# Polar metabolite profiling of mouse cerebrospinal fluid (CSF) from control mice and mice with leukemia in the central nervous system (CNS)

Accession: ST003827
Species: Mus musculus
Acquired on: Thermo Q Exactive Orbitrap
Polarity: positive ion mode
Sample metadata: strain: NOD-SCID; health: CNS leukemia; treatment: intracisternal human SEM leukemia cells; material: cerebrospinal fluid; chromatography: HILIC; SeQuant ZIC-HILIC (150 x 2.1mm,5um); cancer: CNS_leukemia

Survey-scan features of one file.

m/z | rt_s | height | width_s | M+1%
716.828 | 1034 | 8.9e6 | 33 | -
526.882 | 1034 | 8.5e6 | 36 | 8
822.792 | 1034 | 8.0e6 | 30 | -
738.810 | 1034 | 7.7e6 | 32 | 11
800.810 | 1034 | 7.1e6 | 32 | 12
782.773 | 1034 | 6.4e6 | 32 | -
906.774 | 1034 | 6.1e6 | 29 | 14
804.756 | 1034 | 5.4e6 | 30 | 12
884.792 | 1034 | 5.2e6 | 32 | 14
826.737 | 1034 | 4.1e6 | 32 | 10
698.764 | 1034 | 3.9e6 | 33 | -
694.845 | 1034 | 3.5e6 | 33 | -
742.755 | 1034 | 3.4e6 | 32 | 13
780.800 | 1034 | 3.0e6 | 27 | -
833.783 | 1034 | 2.8e6 | 27 | -
168.946 | 1036 | 7.6e7 | 44 | -
314.902 | 1036 | 1.3e7 | 38 | -
760.791 | 1036 | 5.5e6 | 32 | 11
128.958 | 1036 | 4.2e6 | 44 | -
853.791 | 1036 | 3.5e6 | 22 | -
105.042 | 1036 | 3.3e6 | 25 | -
610.863 | 1036 | 3.0e6 | 36 | 12
749.800 | 1036 | 2.5e6 | 25 | 17
530.827 | 1038 | 1.3e7 | 35 | 6
614.809 | 1038 | 1.1e7 | 33 | 9
636.791 | 1038 | 1.1e7 | 32 | -
720.773 | 1038 | 6.5e6 | 32 | -
128.948 | 1038 | 4.2e6 | 35 | -
928.756 | 1038 | 3.1e6 | 30 | 17
276.914 | 1038 | 2.6e6 | 43 | -
769.809 | 1038 | 2.5e6 | 30 | -
727.819 | 1038 | 2.4e6 | 27 | -
486.838 | 1039 | 3.0e7 | 35 | 5
592.801 | 1039 | 1.1e7 | 33 | 8
658.773 | 1039 | 1.1e7 | 32 | -
420.866 | 1039 | 8.4e6 | 36 | 5
764.736 | 1039 | 4.7e6 | 33 | 11
381.877 | 1039 | 2.7e6 | 35 | -
676.809 | 1042 | 1.2e7 | 33 | -
864.782 | 1042 | 3.1e6 | 27 | 22
811.801 | 1042 | 2.8e6 | 27 | -
778.828 | 1042 | 2.4e6 | 32 | -
128.957 | 1044 | 3.8e6 | 35 | -
128.949 | 1053 | 3.3e6 | 29 | -
74.096 | 1060 | 7.0e6 | 11 | -
418.855 | 1060 | 2.8e6 | 21 | -
250.891 | 1061 | 1.7e7 | 22 | 3
290.883 | 1061 | 1.4e7 | 22 | 3
356.855 | 1061 | 7.8e6 | 22 | 6
396.847 | 1061 | 5.9e6 | 21 | 4
462.819 | 1061 | 4.4e6 | 19 | -
334.873 | 1061 | 4.0e6 | 21 | -
184.920 | 1063 | 6.6e6 | 24 | -
144.927 | 1066 | 4.6e7 | 27 | 1
74.096 | 1069 | 8.9e6 | 10 | -
118.086 | 1069 | 2.7e6 | 13 | -
160.901 | 1073 | 3.7e6 | 23 | -
74.096 | 1077 | 1.3e7 | 11 | -
250.050 | 1082 | 2.7e6 | 36 | 7
74.096 | 1090 | 1.2e7 | 26 | -
74.096 | 1115 | 1.2e7 | 10 | -
118.086 | 1117 | 4.9e6 | 49 | -
74.096 | 1122 | 1.3e7 | 15 | -
118.086 | 1130 | 5.4e6 | 30 | -
113.107 | 1130 | 4.8e6 | 103 | -
115.123 | 1130 | 3.7e6 | 105 | -
74.096 | 1151 | 1.4e7 | 31 | -
128.953 | 1158 | 3.7e6 | 26 | -
118.086 | 1171 | 5.0e6 | 18 | -
74.096 | 1177 | 1.1e7 | 7 | -
74.096 | 1184 | 1.2e7 | 16 | -
74.096 | 1190 | 1.3e7 | 11 | -
118.086 | 1190 | 4.8e6 | 21 | -
115.123 | 1190 | 3.6e6 | 80 | -
74.096 | 1241 | 1.1e7 | 10 | -
74.096 | 1250 | 1.3e7 | 18 | -
